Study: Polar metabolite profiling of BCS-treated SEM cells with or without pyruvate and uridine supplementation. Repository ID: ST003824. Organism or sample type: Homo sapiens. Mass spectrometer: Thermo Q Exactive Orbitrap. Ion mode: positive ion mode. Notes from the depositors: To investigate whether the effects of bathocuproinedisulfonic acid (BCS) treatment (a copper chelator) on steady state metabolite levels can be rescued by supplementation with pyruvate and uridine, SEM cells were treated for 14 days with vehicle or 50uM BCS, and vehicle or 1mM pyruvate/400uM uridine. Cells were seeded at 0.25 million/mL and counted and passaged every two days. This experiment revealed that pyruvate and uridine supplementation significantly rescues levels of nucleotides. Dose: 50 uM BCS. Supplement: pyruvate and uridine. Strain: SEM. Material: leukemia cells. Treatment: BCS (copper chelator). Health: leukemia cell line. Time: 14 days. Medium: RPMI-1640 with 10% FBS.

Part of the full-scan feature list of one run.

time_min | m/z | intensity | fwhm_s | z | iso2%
3.35 | 183.137 | 4.2e4 | 15 | - | -
3.35 | 344.226 | 3.9e4 | 18 | - | -
3.37 | 187.071 | 1.7e5 | 18 | - | -
3.37 | 662.017 | 1.6e5 | 24 | - | -
3.37 | 243.111 | 1.5e5 | 16 | - | -
3.37 | 253.127 | 1.2e5 | 36 | - | -
3.37 | 270.154 | 8.5e4 | 39 | - | -
3.37 | 148.096 | 7.2e4 | 31 | - | -
3.37 | 212.149 | 4.2e4 | 12 | - | -
3.40 | 240.086 | 2.5e5 | 19 | - | -
3.40 | 502.242 | 7.7e4 | 82 | - | -
3.40 | 232.081 | 7.6e4 | 21 | - | -
3.40 | 748.609 | 5.5e4 | 22 | - | -
3.40 | 89.115 | 4.4e4 | 22 | - | -
3.42 | 239.175 | 2.3e5 | 18 | - | -
3.42 | 259.128 | 2.1e5 | 21 | - | -
3.42 | 130.050 | 1.8e5 | 16 | - | -
3.42 | 900.852 | 1.4e5 | 19 | - | -
3.42 | 895.846 | 9.9e4 | 21 | - | -
3.42 | 270.102 | 9.2e4 | 77 | - | -
3.42 | 633.020 | 8.8e4 | 16 | - | -
3.42 | 383.215 | 7.9e4 | 82 | - | -
3.42 | 926.817 | 6.9e4 | 18 | - | -
3.42 | 448.231 | 6.5e4 | 59 | - | -
3.42 | 140.070 | 5.9e4 | 22 | - | -
3.45 | 190.107 | 1.7e5 | 131 | - | -
3.45 | 532.438 | 1.7e5 | 105 | - | -
3.45 | 147.076 | 1.4e5 | 15 | - | -
3.45 | 116.143 | 1.2e5 | 110 | - | -
3.45 | 469.905 | 1.2e5 | 25 | - | -
3.45 | 325.101 | 1.1e5 | 33 | - | -
3.45 | 896.842 | 9.7e4 | 18 | - | -
3.45 | 119.089 | 7.9e4 | 98 | - | -
3.45 | 255.097 | 7.5e4 | 15 | - | -
3.45 | 515.411 | 6.9e4 | 81 | - | -
3.45 | 253.179 | 6.6e4 | 102 | - | -
3.45 | 247.226 | 6.0e4 | 70 | - | -
3.45 | 162.076 | 5.7e4 | 10 | - | -
3.45 | 559.994 | 5.6e4 | 25 | - | -
3.45 | 815.628 | 5.0e4 | 19 | - | -
3.45 | 256.154 | 5.0e4 | 30 | - | -
3.45 | 230.247 | 4.5e4 | 10 | - | -
3.47 | 136.061 | 2.2e5 | 18 | - | -
3.47 | 461.357 | 1.0e5 | 93 | - | -
3.47 | 907.885 | 9.2e4 | 28 | - | -
3.47 | 269.210 | 8.8e4 | 120 | - | -
3.47 | 615.987 | 7.1e4 | 16 | - | -
3.47 | 112.075 | 6.5e4 | 65 | - | -
3.47 | 327.046 | 6.2e4 | 9 | - | -
3.47 | 255.074 | 5.9e4 | 37 | - | -
3.47 | 271.044 | 5.8e4 | 16 | - | -
3.47 | 277.200 | 5.7e4 | 132 | - | -
3.47 | 283.174 | 5.2e4 | 36 | - | -
3.47 | 71.085 | 5.1e4 | 43 | - | -
3.47 | 914.840 | 4.0e4 | 10 | - | -
3.50 | 532.014 | 2.7e5 | 24 | 1 | -
3.50 | 599.055 | 2.6e5 | 24 | 1 | -
3.50 | 894.844 | 2.5e5 | 21 | - | -
3.50 | 329.096 | 1.6e5 | 15 | - | -
3.50 | 205.081 | 1.6e5 | 22 | - | -
3.50 | 187.107 | 1.6e5 | 15 | - | -
3.50 | 172.116 | 1.5e5 | 94 | - | -
3.50 | 613.991 | 1.1e5 | 24 | - | -
3.50 | 97.652 | 9.8e4 | 18 | - | -
3.50 | 906.890 | 9.5e4 | 21 | - | -
3.50 | 230.138 | 7.8e4 | 48 | - | -
3.50 | 528.910 | 5.7e4 | 15 | - | -
3.50 | 230.174 | 5.3e4 | 15 | - | -
3.50 | 204.123 | 5.2e4 | 25 | - | -
3.50 | 126.055 | 4.9e4 | 31 | - | -
3.52 | 874.916 | 5.1e5 | 26 | - | -
3.52 | 529.014 | 3.8e5 | 15 | - | -
3.52 | 290.086 | 2.1e5 | 18 | - | -
3.52 | 347.143 | 1.9e5 | 15 | - | -
3.52 | 100.063 | 1.3e5 | 16 | - | -
3.52 | 207.017 | 1.0e5 | 84 | - | -
3.52 | 393.063 | 9.8e4 | 16 | - | -
3.52 | 160.096 | 7.6e4 | 73 | - | -
3.52 | 146.027 | 7.6e4 | 10 | - | -
3.52 | 139.988 | 6.8e4 | 82 | - | -
3.52 | 211.132 | 6.5e4 | 19 | - | -
3.52 | 87.044 | 6.1e4 | 40 | - | -
3.52 | 84.044 | 6.0e4 | 31 | - | -
3.52 | 400.252 | 5.4e4 | 7 | - | -
3.52 | 153.065 | 5.2e4 | 29 | - | -
3.52 | 184.038 | 5.2e4 | 15 | - | -
3.55 | 83.060 | 5.4e5 | 22 | - | -
3.55 | 169.060 | 2.0e5 | 15 | - | -
3.55 | 182.092 | 1.0e5 | 10 | - | -
3.55 | 125.107 | 9.3e4 | 22 | - | -
3.55 | 450.899 | 7.9e4 | 21 | - | -
3.55 | 452.320 | 6.4e4 | 124 | - | -
3.55 | 774.627 | 6.2e4 | 26 | - | -
3.55 | 126.091 | 5.8e4 | 25 | - | -
3.55 | 99.055 | 5.6e4 | 12 | - | -
3.57 | 270.315 | 3.7e5 | 37 | 1 | -
3.57 | 213.098 | 3.1e5 | 63 | - | -
3.57 | 523.954 | 2.4e5 | 27 | - | -
3.57 | 139.050 | 9.0e4 | 28 | - | -
3.57 | 116.070 | 7.4e4 | 95 | - | -
